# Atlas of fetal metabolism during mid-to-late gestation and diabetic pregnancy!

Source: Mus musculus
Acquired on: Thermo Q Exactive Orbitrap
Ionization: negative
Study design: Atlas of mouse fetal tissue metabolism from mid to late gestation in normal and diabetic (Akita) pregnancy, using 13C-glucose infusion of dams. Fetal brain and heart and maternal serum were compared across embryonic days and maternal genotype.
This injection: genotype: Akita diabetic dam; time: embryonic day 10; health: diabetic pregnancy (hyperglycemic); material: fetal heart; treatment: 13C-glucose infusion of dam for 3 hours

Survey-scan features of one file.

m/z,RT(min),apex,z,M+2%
188.9382,20.39,5.2e5,1,-
206.9489,20.39,1.9e5,-,-
266.9287,20.39,1.0e5,-,-
272.9213,20.39,4.9e4,-,-
103.9976,20.39,3.6e4,-,-
184.9895,20.39,1.7e4,-,-
355.8718,20.39,1.7e4,-,-
100.0017,20.39,1.5e4,-,-
418.8646,20.39,1.5e4,-,-
96.9869,20.39,1.4e4,-,-
100.9954,20.39,1.3e4,-,-
344.8755,20.39,1.2e4,-,-
228.9311,20.46,4.4e5,1,-
294.9030,20.46,1.9e5,-,-
162.9593,20.46,1.7e5,-,-
334.8955,20.46,1.5e5,-,-
400.8669,20.46,1.2e5,-,-
158.9428,20.46,7.7e4,-,-
312.9136,20.46,6.4e4,-,-
328.8784,20.46,5.4e4,-,-
264.9078,20.46,4.7e4,-,-
332.9003,20.46,4.1e4,-,-
372.8925,20.46,3.8e4,-,-
291.8946,20.46,2.1e4,-,-
506.8305,20.46,2.1e4,-,-
184.9517,20.46,1.8e4,-,-
250.9191,20.46,1.7e4,-,-
378.8727,20.46,1.4e4,-,-
277.9241,20.46,1.3e4,-,-
478.8562,20.46,1.2e4,-,-
268.9239,20.46,1.2e4,-,-
224.9148,20.51,7.9e4,-,-
246.9292,20.51,7.3e4,1,-
306.9211,20.51,3.3e4,-,-
394.8490,20.51,3.3e4,-,-
440.8596,20.51,3.3e4,-,-
370.8718,20.51,2.3e4,-,-
330.8799,20.51,2.3e4,-,-
438.8641,20.51,1.9e4,-,-
436.8439,20.51,1.3e4,-,-
500.8122,20.51,1.2e4,-,-
200.9563,20.57,1.5e5,-,-
366.8870,20.57,1.5e4,-,-
302.9048,20.57,1.3e4,-,-
300.9160,20.63,2.9e4,-,-
434.8409,20.63,2.1e4,-,-
292.9078,20.63,1.4e4,-,-
166.0604,20.63,1.3e4,-,-
260.9234,20.69,1.3e4,-,-
312.9011,20.75,3.1e4,1,-
352.8935,20.81,1.7e4,-,-
236.9331,20.87,1.3e4,-,-
306.8967,20.93,2.7e4,-,-
347.8849,20.99,2.2e4,-,-
248.9270,20.99,1.3e4,-,-
288.8860,21.05,2.7e4,-,-
280.8727,21.05,1.5e4,-,-
258.8910,21.17,1.9e4,-,-
78.9576,21.22,3.4e4,-,-
178.9744,21.28,3.8e4,-,-
196.9402,21.28,1.8e4,-,-
234.9564,21.28,1.8e4,-,-
180.9512,21.28,1.3e4,-,-
182.9378,21.34,6.0e4,-,-
160.9635,21.34,3.3e4,-,-
120.9709,21.40,1.5e5,-,-
296.8816,21.40,2.1e4,-,-
100.0026,21.40,1.1e4,-,-
182.9907,21.46,6.5e4,-,-
166.0605,21.46,1.6e4,-,-
165.9421,21.46,1.5e4,-,-
133.0170,21.46,1.2e4,-,-
238.9098,21.46,1.1e4,-,-
96.9683,21.51,3.4e5,-,-
234.9441,21.51,4.2e4,-,-
366.8754,21.51,1.2e4,-,-
118.9501,21.64,4.5e4,-,-
183.0292,21.64,3.7e4,-,-
154.9709,21.64,3.1e4,-,-
176.9408,21.64,3.1e4,-,-
134.9842,21.69,9.9e4,-,-
300.9040,21.69,3.0e4,-,-
136.9608,21.69,2.7e4,-,-
184.9516,21.69,1.7e4,-,-
142.9618,21.69,1.4e4,-,-
296.9000,21.69,1.2e4,-,-
254.9309,21.75,1.8e4,-,-
298.9398,21.86,1.6e4,-,-
172.9691,21.92,1.2e5,-,-
182.9375,21.92,5.8e4,-,-
243.9799,21.92,3.2e4,-,-
156.9475,21.92,2.1e4,-,-
192.9747,21.92,2.0e4,-,-
354.0413,21.92,1.9e4,-,-
184.9343,21.92,1.8e4,-,-
192.9184,21.98,2.6e4,-,-
152.0450,21.98,1.2e4,-,-
74.0233,22.04,1.6e4,-,-
96.9586,22.04,1.5e4,-,-
260.8915,22.04,1.4e4,-,-
74.9924,22.10,4.9e4,-,-
166.0605,22.10,1.7e4,-,-
181.9576,22.10,1.1e4,-,-
194.9634,22.16,2.4e4,-,-
340.8958,22.16,1.1e4,-,-
168.9599,22.22,4.5e4,-,-
134.9598,22.22,4.4e4,-,-
182.8972,22.22,3.4e4,-,-
294.9109,22.22,2.2e4,-,-
234.9320,22.22,2.1e4,-,-
258.9473,22.28,1.8e4,-,-
125.0230,22.28,1.2e4,-,-
194.9513,22.39,9.9e4,-,-
136.0502,22.39,3.1e4,-,-
134.0346,22.39,2.0e4,-,-
95.0237,22.39,1.9e4,-,-
136.9482,22.39,1.4e4,-,-
107.0237,22.39,1.4e4,-,-
110.0345,22.39,1.3e4,-,-
124.0502,22.39,1.2e4,-,-
288.0697,22.45,3.0e4,-,-
154.9584,22.45,2.9e4,-,-
152.9822,22.45,2.2e4,-,-
152.9256,22.45,2.0e4,-,-
284.0480,22.45,1.5e4,-,-
188.9534,22.45,1.5e4,-,-
140.9642,22.51,1.0e5,1,-
268.0706,22.51,2.8e4,-,-
148.9605,22.51,2.2e4,-,-
256.8898,22.51,2.1e4,-,-
208.9526,22.51,1.8e4,-,-
198.9166,22.51,1.6e4,-,-
190.9178,22.51,1.5e4,-,-
214.9329,22.51,1.4e4,-,-
90.9699,22.57,2.1e5,-,-
176.9348,22.57,6.7e4,-,-
114.9502,22.57,4.8e4,-,-
280.9048,22.57,2.1e4,-,-
322.8614,22.57,1.2e4,-,-
206.9364,22.57,1.1e4,-,-
156.9418,22.62,2.1e5,-,-
222.9141,22.62,1.4e5,-,-
180.9570,22.62,8.4e4,-,-
123.9450,22.62,3.1e4,-,-
158.9747,22.62,2.0e4,-,-
240.0216,22.62,1.3e4,-,-
247.9112,22.62,1.3e4,-,-
189.9576,22.62,1.2e4,-,-
184.9364,22.62,1.2e4,-,-
100.0026,22.62,1.2e4,-,-
346.8765,22.62,1.2e4,-,-
109.0393,22.68,5.9e4,-,-
262.9074,22.68,4.4e4,-,-
83.0237,22.68,3.9e4,-,-
305.9936,22.68,2.7e4,-,-
125.0342,22.68,2.5e4,-,-
121.0393,22.68,2.5e4,-,-
113.0342,22.68,2.3e4,-,-
122.0345,22.68,2.2e4,-,-
97.0393,22.68,1.9e4,-,-
99.0186,22.68,1.6e4,-,-
411.9574,22.68,1.6e4,-,-
82.0284,22.68,1.2e4,-,-
415.9909,22.68,1.1e4,-,-
106.0396,22.73,9.7e4,-,-
132.0553,22.73,2.5e4,-,-
148.0503,22.73,2.4e4,-,-
290.0166,22.73,2.0e4,-,-
371.9645,22.73,1.6e4,-,-
91.0287,22.73,1.4e4,-,-
105.0444,22.73,1.2e4,-,-
175.0611,22.73,1.1e4,-,-
107.0348,22.73,1.1e4,-,-
150.0659,22.73,1.1e4,-,-
167.0525,22.79,1.4e4,-,-
116.9385,22.79,1.4e4,-,-
276.9005,22.79,1.2e4,-,-
325.1834,22.84,3.5e5,1,5
116.9271,22.84,2.6e5,-,-
311.1680,22.84,2.2e5,1,5
339.1989,22.84,1.4e5,1,-
250.9470,22.84,7.0e4,-,-
194.9048,22.84,6.6e4,-,-
254.9186,22.84,5.5e4,-,-
311.2948,22.84,3.1e4,-,-
117.9272,22.84,2.9e4,-,-
221.1537,22.84,2.8e4,-,-
143.9142,22.84,2.7e4,-,-
166.0457,22.84,1.9e4,-,-
347.9868,22.84,1.7e4,-,-
447.9949,22.84,1.2e4,-,-
235.1205,22.90,8.4e4,1,-
297.1522,22.90,8.4e4,1,-
183.0280,22.90,5.4e4,-,-
488.8758,22.90,4.7e4,-,-
292.1913,22.90,4.0e4,1,-
308.0568,22.90,3.8e4,-,-
328.9242,22.90,3.5e4,-,-
286.0125,22.90,3.4e4,-,-
361.2592,22.90,2.3e4,-,-
